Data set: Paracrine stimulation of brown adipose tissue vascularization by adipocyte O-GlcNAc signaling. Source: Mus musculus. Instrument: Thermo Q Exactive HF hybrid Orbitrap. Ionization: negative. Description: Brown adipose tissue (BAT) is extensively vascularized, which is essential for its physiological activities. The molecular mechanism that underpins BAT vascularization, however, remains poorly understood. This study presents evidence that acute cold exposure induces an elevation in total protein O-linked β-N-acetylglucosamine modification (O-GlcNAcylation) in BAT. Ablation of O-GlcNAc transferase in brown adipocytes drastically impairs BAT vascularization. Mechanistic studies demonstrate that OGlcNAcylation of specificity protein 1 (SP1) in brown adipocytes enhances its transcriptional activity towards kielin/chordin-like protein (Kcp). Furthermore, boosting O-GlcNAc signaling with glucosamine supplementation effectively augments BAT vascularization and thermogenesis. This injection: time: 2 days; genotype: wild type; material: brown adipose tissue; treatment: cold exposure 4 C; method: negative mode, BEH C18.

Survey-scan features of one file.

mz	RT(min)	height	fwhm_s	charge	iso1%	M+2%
445.1735	9.04	1.9e4	3	-	-	-
179.1806	9.04	1.3e4	3	-	-	-
330.2204	9.05	9.1e4	5	1	22	30
323.1684	9.05	8.4e4	13	-	-	-
365.2308	9.05	6.4e4	7	1	18	-
378.1896	9.05	3.0e4	3	-	-	-
611.2852	9.05	2.6e4	3	-	-	-
333.2202	9.05	1.4e4	6	-	-	-
361.1994	9.06	4.9e4	3	-	-	-
358.2597	9.06	4.1e4	6	1	23	-
433.2181	9.06	2.2e4	7	-	-	-
348.2309	9.06	2.0e4	5	-	-	-
617.2746	9.09	2.5e5	3	1	31	-
165.0409	9.09	1.0e5	3	-	-	-
342.2649	9.09	7.8e4	4	-	-	-
316.9477	9.09	7.5e4	14	-	-	-
332.2361	9.09	7.3e4	3	1	18	-
356.9403	9.09	4.2e4	14	-	-	-
593.2732	9.09	3.2e4	3	-	-	-
377.1615	9.09	2.6e4	3	-	-	-
302.2158	9.09	2.5e4	3	-	-	-
396.9328	9.09	1.6e4	13	-	-	-
334.2056	9.11	1.8e5	3	-	-	-
419.0505	9.11	1.8e4	3	-	-	-
313.2382	9.12	2.0e5	3	1	16	-
343.2275	9.12	1.0e5	3	1	22	-
661.2768	9.12	3.0e4	3	-	-	-
211.1703	9.12	2.8e4	4	-	-	-
281.2122	9.13	2.6e4	6	-	-	-
740.2828	9.13	1.4e4	3	-	-	-
199.1704	9.14	2.7e5	3	1	12	-
317.2118	9.14	2.0e5	3	1	17	-
583.1183	9.14	3.8e4	6	1	28	-
305.2124	9.14	3.5e4	5	-	-	-
423.1818	9.14	2.7e4	6	-	-	-
234.1498	9.14	2.6e4	3	-	-	-
363.1821	9.14	2.6e4	4	-	-	-
431.1697	9.14	2.0e4	5	-	-	-
441.1261	9.14	1.8e4	4	-	-	-
162.8392	9.14	1.8e4	3	-	-	-
